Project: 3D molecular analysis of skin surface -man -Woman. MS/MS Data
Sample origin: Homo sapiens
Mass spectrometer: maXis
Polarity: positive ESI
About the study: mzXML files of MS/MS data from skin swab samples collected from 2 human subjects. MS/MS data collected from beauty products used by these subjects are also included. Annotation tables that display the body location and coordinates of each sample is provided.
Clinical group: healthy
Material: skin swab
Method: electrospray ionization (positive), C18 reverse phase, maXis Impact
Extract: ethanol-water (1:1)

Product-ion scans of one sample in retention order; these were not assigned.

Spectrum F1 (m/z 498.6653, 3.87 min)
- intense [over 30%]: 102.077 / 177.111 / 210.119 / 221.153 / 265.162 / 299.177 / 300.873 / 302.179 / 309.187 / 357.205 / 388.893 / 392.934 / 394.470 / 404.994 / 491.270 / 496.586
- moderate [10 to 30%]: 133.090 / 144.078 / 243.146 / 342.197 / 363.992 / 383.999 / 397.234 / 397.769 / 399.939 / 406.890 / 441.159 / 451.252 / 485.197

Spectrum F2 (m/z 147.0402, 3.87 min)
- intense [over 30%]: 89.867 / 104.012 / 104.027 / 112.954 / 120.113 / 121.966 / 124.116 / 128.114 / 128.953 / 129.113 / 130.009 / 132.073 / 138.125

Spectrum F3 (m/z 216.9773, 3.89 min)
- intense [over 30%]: 95.087 / 116.966 / 133.101 / 133.922 / 154.112 / 158.962 / 173.982 / 176.019 / 177.008 / 200.003 / 215.092
- moderate [10 to 30%]: 200.023

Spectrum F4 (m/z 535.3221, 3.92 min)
- intense [over 30%]: 133.085 / 144.080 / 166.093 / 210.117 / 235.099 / 254.141 / 255.154 / 277.881 / 289.143 / 303.978 / 309.187 / 320.183 / 327.965 / 328.946 / 361.933 / 389.934 / 426.946 / 435.243 / 441.309 / 445.878 / 473.455 / 474.014 / 477.034 / 487.215 / 494.814 / 519.974 / 523.692 / 524.271 / 528.311 / 533.622

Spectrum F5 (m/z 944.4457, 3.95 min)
- intense [over 30%]: 166.869 / 294.098 / 309.054 / 331.115 / 443.084 / 444.912 / 467.886 / 495.119 / 496.945 / 506.883 / 518.151 / 533.102 / 540.845 / 552.992 / 557.696 / 575.922 / 593.084 / 610.862 / 612.840 / 649.185 / 663.015 / 713.828 / 720.089 / 725.905 / 746.848 / 765.927 / 789.989 / 806.825 / 819.901 / 851.443 / 883.723 / 887.656 / 896.786 / 902.582 / 903.737 / 941.943

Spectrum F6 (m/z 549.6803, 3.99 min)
- intense [over 30%]: 177.120 / 199.124 / 257.071 / 265.133 / 276.970 / 278.957 / 290.190 / 291.123 / 318.967 / 342.142 / 369.962 / 373.961 / 399.960 / 417.973 / 453.127 / 457.237 / 459.973 / 481.273 / 510.965 / 517.517 / 526.503 / 526.986 / 537.675 / 548.001
- moderate [10 to 30%]: 116.141 / 410.964 / 457.267 / 493.881 / 527.503 / 529.497 / 529.987

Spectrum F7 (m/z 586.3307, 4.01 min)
- intense [over 30%]: 102.069 / 133.090 / 210.117 / 243.112 / 243.155 / 244.865 / 247.028 / 265.162 / 267.182 / 268.990 / 276.933 / 301.851 / 317.107 / 338.046 / 343.870 / 360.893 / 366.045 / 381.049 / 391.130 / 423.344 / 482.256 / 498.984 / 504.802 / 507.865 / 526.507 / 527.864 / 550.352 / 557.664 / 583.224 / 584.343 / 586.333

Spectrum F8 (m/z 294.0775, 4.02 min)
- intense [over 30%]: 118.852 / 126.035 / 142.124 / 160.135 / 204.985 / 222.954 / 228.909 / 231.966 / 233.229 / 237.224 / 249.232 / 250.963 / 252.055 / 252.105 / 271.027 / 278.230 / 278.894 / 292.095 / 292.231
- moderate [10 to 30%]: 111.967 / 148.909
- faint [up to 10%]: 169.851 / 201.168

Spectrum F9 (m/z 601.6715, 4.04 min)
- intense [over 30%]: 221.142 / 300.901 / 309.187 / 336.836 / 347.000 / 348.191 / 360.882 / 375.885 / 394.929 / 401.283 / 507.086 / 569.313 / 579.353 / 583.864 / 587.346 / 594.346 / 601.675
- moderate [10 to 30%]: 205.099 / 224.940 / 309.303 / 338.918 / 427.939 / 430.945 / 437.235 / 475.762 / 479.891 / 530.950

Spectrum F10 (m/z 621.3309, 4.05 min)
- intense [over 30%]: 124.087 / 166.142 / 221.136 / 243.162 / 276.172 / 287.177 / 325.228 / 331.206 / 353.009 / 353.207 / 362.907 / 377.963 / 391.106 / 428.944 / 446.829 / 463.266 / 470.922 / 482.960 / 494.301 / 502.797 / 514.828 / 524.987 / 534.901 / 559.894 / 560.068 / 579.305 / 579.477 / 598.647 / 601.680 / 618.367 / 619.346 / 621.339

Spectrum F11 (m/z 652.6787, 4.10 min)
- intense [over 30%]: 102.067 / 106.058 / 135.005 / 199.124 / 213.148 / 221.136 / 311.171 / 319.206 / 333.176 / 353.222 / 359.888 / 371.219 / 399.861 / 432.264 / 440.809 / 455.295 / 471.147 / 479.982 / 483.192 / 507.808 / 543.005 / 543.135 / 562.355 / 574.973 / 576.970 / 578.994 / 595.924 / 603.419 / 608.975 / 611.743 / 619.317 / 626.385 / 636.260 / 648.294 / 649.283 / 651.033

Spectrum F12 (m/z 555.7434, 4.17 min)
- intense [over 30%]: 168.105 / 171.179 / 175.105 / 177.113 / 188.107 / 199.127 / 221.139 / 243.148 / 276.156 / 288.241 / 291.935 / 320.686 / 323.866 / 331.188 / 341.263 / 353.217 / 354.221 / 357.702 / 364.448 / 419.227 / 439.940 / 448.939 / 518.700 / 526.512 / 527.041 / 529.319 / 532.327 / 533.839 / 539.819 / 544.827 / 550.310 / 550.553 / 552.296 / 553.321 / 554.182

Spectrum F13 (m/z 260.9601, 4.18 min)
- intense [over 30%]: 151.010 / 199.090 / 219.939 / 223.046 / 259.086
- moderate [10 to 30%]: 151.064 / 185.014

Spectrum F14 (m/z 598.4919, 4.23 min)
- intense [over 30%]: 102.065 / 133.089 / 146.094 / 199.133 / 210.114 / 221.139 / 265.167 / 296.184 / 309.188 / 310.189 / 315.190 / 324.203 / 381.023 / 383.174 / 451.000 / 477.096 / 508.266 / 512.969 / 516.794 / 530.121 / 532.268 / 542.899 / 583.826 / 588.104 / 589.094 / 593.619 / 594.341 / 594.822

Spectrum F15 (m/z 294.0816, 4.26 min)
- intense [over 30%]: 160.133 / 247.777
- moderate [10 to 30%]: 101.043 / 135.000 / 142.125 / 157.086 / 159.860 / 161.138 / 191.091 / 213.082 / 214.916 / 217.045 / 220.025 / 234.807 / 236.270 / 259.214 / 273.214 / 274.225 / 279.237 / 280.029 / 281.053 / 291.120 / 292.112
- faint [up to 10%]: 160.094 / 226.996 / 288.217

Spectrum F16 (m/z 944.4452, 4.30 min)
- intense [over 30%]: 218.955 / 291.310 / 324.995 / 332.000 / 398.167 / 426.023 / 465.767 / 490.940 / 491.165 / 509.972 / 518.841 / 529.081 / 559.847 / 567.051 / 604.838 / 616.221 / 664.898 / 685.770 / 688.849 / 712.421 / 716.362 / 799.399 / 814.885 / 824.994 / 841.117 / 844.387 / 849.994 / 855.073 / 856.936 / 857.740 / 864.690 / 882.885 / 885.578 / 923.190 / 928.779 / 932.130

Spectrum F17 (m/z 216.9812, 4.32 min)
- intense [over 30%]: 129.074 / 184.989 / 200.982 / 215.053 / 215.094 / 215.193

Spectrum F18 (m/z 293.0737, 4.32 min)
- intense [over 30%]: 91.113 / 98.100 / 142.126 / 158.115 / 160.134 / 161.146 / 212.977 / 274.224
- moderate [10 to 30%]: 143.856 / 163.096 / 188.918 / 211.863 / 217.036 / 250.982 / 273.216 / 276.212 / 276.905 / 291.232
- faint [up to 10%]: 161.016 / 273.257

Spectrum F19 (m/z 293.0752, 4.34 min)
- intense [over 30%]: 160.136 / 273.220 / 274.228
- moderate [10 to 30%]: 97.093 / 119.898 / 141.117 / 154.908 / 161.133 / 162.898 / 225.003 / 252.036 / 291.126 / 291.191
- faint [up to 10%]: 159.842 / 291.218

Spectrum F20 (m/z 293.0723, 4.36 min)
- intense [over 30%]: 101.081 / 132.854 / 141.115 / 142.127 / 153.027 / 158.028 / 159.120 / 160.136 / 193.005 / 217.130 / 219.827 / 220.885 / 227.118 / 232.956 / 234.035 / 238.044 / 253.989 / 257.260 / 264.965 / 273.219 / 274.221 / 291.186 / 291.229
- moderate [10 to 30%]: 161.143 / 210.937 / 221.083 / 230.980 / 231.055 / 235.050 / 250.941 / 252.975 / 261.005 / 291.082

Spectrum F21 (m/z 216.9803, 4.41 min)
- intense [over 30%]: 92.894 / 119.124 / 128.951 / 131.007 / 133.925 / 141.093 / 142.924 / 175.002 / 188.139 / 215.095 / 215.137
- moderate [10 to 30%]: 166.961
- faint [up to 10%]: 184.227

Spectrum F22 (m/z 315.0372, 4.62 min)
- intense [over 30%]: 110.977 / 139.047 / 155.958 / 183.857 / 202.996 / 226.993 / 234.758 / 256.007 / 257.011 / 313.201 / 313.239
- faint [up to 10%]: 90.056

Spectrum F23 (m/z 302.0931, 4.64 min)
- intense [over 30%]: 115.037 / 119.887 / 122.061 / 152.988 / 158.048 / 175.115 / 183.105 / 236.230 / 244.987 / 251.203 / 254.246 / 255.142 / 258.251 / 264.232 / 266.249 / 266.977 / 267.250 / 268.919 / 284.284 / 285.248 / 285.282 / 287.161
- moderate [10 to 30%]: 91.947

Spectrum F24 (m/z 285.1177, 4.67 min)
- intense [over 30%]: 76.057 / 95.086 / 97.066 / 99.084 / 153.128 / 161.901 / 173.804 / 187.164 / 233.214 / 283.161 / 283.262
- moderate [10 to 30%]: 175.028 / 177.170

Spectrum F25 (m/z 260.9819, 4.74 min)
- intense [over 30%]: 132.009 / 135.010 / 167.011 / 194.998 / 201.117 / 214.752 / 219.013 / 219.933 / 222.799 / 239.141 / 259.083
- moderate [10 to 30%]: 204.074
- faint [up to 10%]: 175.102

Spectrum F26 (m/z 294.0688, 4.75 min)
- intense [over 30%]: 124.116 / 138.868 / 139.166 / 144.815 / 160.139 / 211.093 / 226.271 / 226.951 / 234.925 / 255.262 / 274.215 / 274.963 / 281.042 / 285.077
- moderate [10 to 30%]: 142.116 / 233.093
- faint [up to 10%]: 159.113 / 281.867

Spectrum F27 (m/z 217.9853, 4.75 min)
- intense [over 30%]: 109.107 / 146.007 / 159.055 / 182.099 / 208.991
- moderate [10 to 30%]: 139.824

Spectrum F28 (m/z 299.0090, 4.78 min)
- intense [over 30%]: 75.993 / 109.105 / 153.880 / 167.108 / 179.069 / 186.946 / 204.245 / 221.983 / 225.131 / 228.897 / 240.229 / 251.048 / 257.249 / 260.128 / 295.349 / 297.130 / 297.209
- moderate [10 to 30%]: 103.962 / 162.018 / 259.714 / 299.006

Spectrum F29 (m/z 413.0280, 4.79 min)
- intense [over 30%]: 164.918 / 222.912 / 242.994 / 257.062 / 265.999 / 296.965 / 312.880 / 325.982 / 370.273 / 374.320 / 380.250 / 397.381 / 411.341
- moderate [10 to 30%]: 166.923

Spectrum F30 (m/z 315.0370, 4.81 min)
- intense [over 30%]: 112.919 / 157.173 / 269.105 / 296.931 / 313.207 / 313.274

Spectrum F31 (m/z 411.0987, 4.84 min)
- intense [over 30%]: 205.031 / 232.904 / 239.160 / 265.263 / 297.048 / 297.182 / 299.943 / 309.898 / 317.204 / 321.935 / 340.238 / 353.006 / 373.201 / 385.120 / 389.931
- moderate [10 to 30%]: 228.139 / 399.666

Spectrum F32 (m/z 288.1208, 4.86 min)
- intense [over 30%]: 93.073 / 140.109 / 144.111 / 157.076 / 167.096 / 171.818 / 205.884 / 208.916 / 239.089 / 242.982 / 270.278 / 273.204 / 285.309
- moderate [10 to 30%]: 230.910

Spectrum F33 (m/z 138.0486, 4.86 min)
- intense [over 30%]: 120.060 / 120.086 / 122.046 / 133.077 / 136.114
- moderate [10 to 30%]: 109.090 / 121.097

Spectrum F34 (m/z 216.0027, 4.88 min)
- intense [over 30%]: 105.056 / 116.066 / 151.936 / 156.105 / 177.006 / 181.978 / 184.008 / 198.151

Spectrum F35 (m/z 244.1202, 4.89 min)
- intense [over 30%]: 135.121 / 168.945 / 197.138 / 205.096
- moderate [10 to 30%]: 204.980

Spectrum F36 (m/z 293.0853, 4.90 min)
- intense [over 30%]: 160.136
- moderate [10 to 30%]: 98.064 / 101.085 / 101.947 / 129.094 / 161.143 / 172.016 / 211.982 / 224.129 / 235.105 / 273.217 / 277.202 / 291.218

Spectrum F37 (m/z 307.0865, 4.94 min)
- intense [over 30%]: 106.958 / 141.972 / 147.041 / 149.817 / 152.150 / 172.097 / 191.066 / 207.053 / 305.114 / 305.152
- moderate [10 to 30%]: 231.046 / 248.733
- faint [up to 10%]: 228.245

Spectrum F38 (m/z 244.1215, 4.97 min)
- intense [over 30%]: 107.969 / 135.054 / 144.085 / 169.018 / 171.117 / 174.960 / 183.091 / 184.954 / 189.137 / 201.120 / 205.930 / 205.964 / 223.870 / 235.084 / 240.170 / 242.108 / 242.130
- moderate [10 to 30%]: 189.973 / 218.869
- faint [up to 10%]: 225.082

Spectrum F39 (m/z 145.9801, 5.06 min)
- intense [over 30%]: 103.960 / 120.113 / 121.967 / 128.110 / 129.116 / 130.016 / 131.965 / 132.075 / 138.122
- moderate [10 to 30%]: 120.066 / 120.084 / 121.080 / 121.872 / 133.070 / 133.960
- faint [up to 10%]: 126.919

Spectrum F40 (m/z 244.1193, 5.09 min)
- intense [over 30%]: 130.975 / 135.005 / 175.152 / 192.994 / 193.952 / 244.119
